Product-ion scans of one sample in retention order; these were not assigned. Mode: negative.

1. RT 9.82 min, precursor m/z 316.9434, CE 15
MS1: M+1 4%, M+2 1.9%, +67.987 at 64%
[99.9248, 125]
[100.9327, 100]
[112.9835, 92]
[112.9874, 183]
[116.9289, 1000]
[136.9369, 94]
[140.9362, 167]
[147.8950, 133]
[148.8964, 120]
[157.0869, 268]
[171.0418, 100]
[199.8480, 100]
[200.8476, 100]
[241.0950, 100]
[277.0752, 161]
[292.1809, 174]

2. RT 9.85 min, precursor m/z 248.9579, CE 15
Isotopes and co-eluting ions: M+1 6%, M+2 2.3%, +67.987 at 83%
[51.9828, 518]
[61.9534, 624]
[66.9375, 482]
[70.1024, 250]
[75.0970, 679]
[89.9680, 303]
[91.1265, 750]
[102.9632, 375]
[116.9303, 447]
[120.8424, 393]
[159.8909, 1000]
[173.9974, 268]
[176.8519, 482]
[179.1684, 268]
[185.8990, 518]
[187.9276, 286]
[195.7919, 447]
[224.2637, 393]
[226.1702, 482]
[232.8233, 286]

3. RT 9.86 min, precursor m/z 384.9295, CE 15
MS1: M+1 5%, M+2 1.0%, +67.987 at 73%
[100.9339, 281]
[112.9847, 891]
[116.9274, 1000]
[139.1122, 344]
[148.9561, 703]
[159.8942, 344]
[178.9046, 263]
[199.8476, 781]
[200.8501, 325]
[204.2039, 281]
[236.8402, 234]
[237.0290, 234]
[252.8132, 562]
[315.0884, 406]
[317.1702, 297]
[321.1950, 297]
[373.1701, 359]

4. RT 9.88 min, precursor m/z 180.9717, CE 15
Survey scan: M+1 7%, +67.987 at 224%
[97.9330, 494]
[99.9267, 881]
[116.9303, 1000]
[130.0369, 476]

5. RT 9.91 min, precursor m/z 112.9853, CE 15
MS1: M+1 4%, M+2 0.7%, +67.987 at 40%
[90.1228, 105]
[99.9264, 1000]
[99.9518, 66]

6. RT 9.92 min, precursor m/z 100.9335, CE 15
[84.9124, 487]
[100.9325, 1000]

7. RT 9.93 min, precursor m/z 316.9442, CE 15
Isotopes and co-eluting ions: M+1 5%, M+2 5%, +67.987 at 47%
[99.9237, 374]
[114.9357, 636]
[116.9279, 1000]
[117.1290, 162]
[134.8924, 151]
[138.9075, 202]
[167.0325, 202]
[176.9784, 182]
[208.8663, 232]
[237.1382, 151]
[271.2216, 293]

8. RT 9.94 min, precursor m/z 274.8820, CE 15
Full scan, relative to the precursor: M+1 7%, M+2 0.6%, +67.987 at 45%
[75.0062, 242]
[138.9078, 1000]
[139.1136, 333]
[139.9119, 227]
[140.9097, 348]
[163.9074, 272]
[206.8938, 288]
[212.9731, 273]
[233.8170, 227]
[239.0034, 273]

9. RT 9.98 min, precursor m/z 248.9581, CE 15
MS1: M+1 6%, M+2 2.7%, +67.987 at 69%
[93.8994, 397]
[100.0548, 317]
[100.8600, 635]
[109.9068, 249]
[112.9843, 286]
[116.8440, 254]
[117.1510, 238]
[117.9299, 254]
[118.0193, 238]
[120.0449, 1000]
[122.9377, 302]
[125.9544, 270]
[154.0211, 238]
[163.9102, 349]
[165.0849, 333]
[176.0996, 524]
[182.2121, 333]
[192.1749, 556]
[200.9778, 365]
[208.0620, 492]
[226.2204, 428]
[237.2269, 317]

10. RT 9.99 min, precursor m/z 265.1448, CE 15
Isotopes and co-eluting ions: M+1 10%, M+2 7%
[79.9579, 41]
[96.9602, 490]
[98.9556, 34]
[99.9234, 79]
[100.9324, 41]
[130.9458, 39]
[143.8952, 41]
[164.0333, 118]
[199.8463, 75]
[220.9809, 36]
[222.1568, 41]
[241.0011, 34]
[265.1462, 1000]

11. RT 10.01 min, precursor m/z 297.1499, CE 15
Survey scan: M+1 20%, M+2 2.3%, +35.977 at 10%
[99.9243, 27]
[100.9345, 25]
[119.0495, 52]
[120.0535, 21]
[141.9370, 30]
[163.0576, 20]
[183.0108, 932]
[184.0140, 102]
[184.0198, 38]
[185.0069, 80]
[192.9075, 22]
[197.0217, 30]
[226.0709, 30]
[233.1902, 19]
[238.8336, 47]
[297.1494, 1000]

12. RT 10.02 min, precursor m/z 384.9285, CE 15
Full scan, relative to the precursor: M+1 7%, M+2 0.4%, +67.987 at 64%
[92.9189, 204]
[100.9323, 113]
[112.9851, 1000]
[114.9330, 113]
[136.8944, 239]
[138.9090, 408]
[165.0390, 162]
[206.8971, 394]
[214.1874, 134]
[216.9702, 106]
[224.9962, 106]
[232.0172, 169]
[235.0930, 106]
[299.8315, 134]
[300.8063, 246]
[340.1610, 211]
[341.2842, 120]

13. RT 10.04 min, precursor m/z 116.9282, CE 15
[53.9835, 96]
[58.0681, 59]
[61.9503, 114]
[71.0959, 107]
[99.9258, 1000]
[100.0821, 76]
[104.0711, 65]
[116.9270, 296]

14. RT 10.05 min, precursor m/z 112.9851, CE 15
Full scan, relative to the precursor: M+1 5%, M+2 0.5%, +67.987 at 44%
[83.9318, 189]
[89.9610, 141]
[99.9254, 1000]

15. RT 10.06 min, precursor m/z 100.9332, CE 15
[70.8586, 424]
[84.9319, 455]
[100.9342, 1000]

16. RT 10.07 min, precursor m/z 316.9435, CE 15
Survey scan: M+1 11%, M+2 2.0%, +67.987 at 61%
[97.9315, 386]
[99.9243, 341]
[116.1561, 380]
[116.9287, 909]
[139.1341, 455]
[182.9862, 386]
[213.0638, 841]
[226.0558, 1000]
[232.9942, 341]
[271.1851, 364]
[282.8514, 568]
[299.7803, 341]

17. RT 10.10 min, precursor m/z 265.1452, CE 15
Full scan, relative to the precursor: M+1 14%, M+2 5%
[70.0867, 24]
[81.0348, 37]
[90.1151, 24]
[96.9598, 649]
[97.9588, 24]
[98.9559, 23]
[105.0725, 24]
[121.1327, 80]
[133.9171, 46]
[149.8984, 26]
[163.8652, 34]
[164.1285, 50]
[166.0441, 25]
[171.0463, 32]
[179.0394, 27]
[179.9996, 35]
[193.1126, 32]
[196.1743, 24]
[202.1471, 27]
[204.9886, 29]
[229.9661, 52]
[265.1452, 1000]

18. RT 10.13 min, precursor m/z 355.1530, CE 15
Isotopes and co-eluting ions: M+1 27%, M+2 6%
[84.9377, 79]
[99.9254, 175]
[100.9337, 96]
[101.9252, 51]
[116.9282, 651]
[117.9263, 84]
[118.9288, 27]
[223.2049, 23]
[225.2182, 24]
[225.2260, 29]
[252.1033, 27]
[291.1398, 35]
[293.1494, 101]
[293.1588, 85]
[294.1557, 90]
[311.1643, 177]
[312.1644, 141]
[312.1719, 44]
[313.1663, 29]
[337.1479, 46]
[338.1453, 59]
[355.1541, 1000]

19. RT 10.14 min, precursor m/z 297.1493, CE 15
[98.9380, 22]
[119.0504, 63]
[170.0043, 21]
[171.1251, 25]
[183.0109, 1000]
[184.0138, 38]
[185.0086, 35]
[185.0143, 33]
[208.0941, 21]
[297.1504, 509]

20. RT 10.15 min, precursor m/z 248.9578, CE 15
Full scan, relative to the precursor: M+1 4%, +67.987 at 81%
[108.0218, 444]
[116.9275, 294]
[138.0092, 451]
[150.0328, 392]
[181.0468, 353]
[207.1039, 549]
[222.0777, 1000]
[225.0933, 1000]

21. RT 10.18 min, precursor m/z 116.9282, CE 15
[59.0146, 133]
[72.8852, 126]
[99.9248, 1000]
[100.9244, 287]
[102.9929, 133]
[103.1308, 98]
[116.9258, 161]
[116.9299, 147]

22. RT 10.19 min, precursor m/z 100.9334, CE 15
[84.4700, 823]
[84.8627, 559]
[85.9285, 1000]

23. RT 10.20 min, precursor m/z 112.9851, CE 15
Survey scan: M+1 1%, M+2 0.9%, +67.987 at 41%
[50.5969, 257]
[99.9252, 1000]
[100.7467, 214]
[101.2639, 314]

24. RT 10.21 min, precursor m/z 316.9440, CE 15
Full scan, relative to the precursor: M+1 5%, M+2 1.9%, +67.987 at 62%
[96.9694, 253]
[99.9258, 614]
[100.9324, 253]
[112.9831, 392]
[115.9178, 239]
[116.9280, 1000]
[117.9285, 211]
[138.0191, 394]
[198.0667, 253]
[199.8463, 239]
[274.7835, 535]

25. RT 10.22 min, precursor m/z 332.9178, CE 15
[54.9161, 34]
[89.0252, 36]
[92.0384, 77]
[96.9615, 166]
[98.9563, 70]
[111.0235, 41]
[136.0518, 41]
[139.9149, 61]
[154.8811, 34]
[192.9906, 84]
[197.0419, 43]
[201.2133, 34]
[206.8968, 34]
[265.1441, 1000]
[265.2447, 36]
[266.1482, 321]
[293.9962, 34]
[297.8228, 43]
[328.0460, 63]

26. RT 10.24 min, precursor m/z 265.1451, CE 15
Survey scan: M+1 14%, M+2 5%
[50.0632, 14]
[58.9397, 37]
[79.9566, 37]
[96.9594, 546]
[98.9545, 44]
[108.1355, 12]
[112.9344, 18]
[136.1760, 14]
[151.0086, 12]
[198.1052, 34]
[222.8197, 11]
[229.7611, 18]
[265.1449, 1000]

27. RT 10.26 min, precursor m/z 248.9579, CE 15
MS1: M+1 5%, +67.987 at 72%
[116.9293, 452]
[151.0756, 643]
[159.8912, 500]
[176.9798, 428]
[195.0333, 1000]
[206.1523, 571]
[208.0367, 500]

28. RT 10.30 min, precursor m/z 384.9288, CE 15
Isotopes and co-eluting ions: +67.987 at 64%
[112.9855, 873]
[136.9357, 254]
[157.9293, 317]
[171.0453, 252]
[236.8382, 1000]
[242.1013, 349]
[255.2305, 270]
[265.1434, 397]
[274.7887, 333]
[286.1032, 349]
[300.2592, 238]
[321.0870, 460]

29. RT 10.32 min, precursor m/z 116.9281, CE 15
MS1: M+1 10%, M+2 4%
[83.8699, 277]
[99.9229, 518]
[99.9268, 1000]
[100.0800, 277]
[100.9259, 380]
[109.9893, 467]
[111.9075, 258]
[116.9292, 686]

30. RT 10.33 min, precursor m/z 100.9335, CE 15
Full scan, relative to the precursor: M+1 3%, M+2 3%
[99.9248, 372]
[100.9332, 1000]

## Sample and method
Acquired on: Waters SYNAPT G2-S
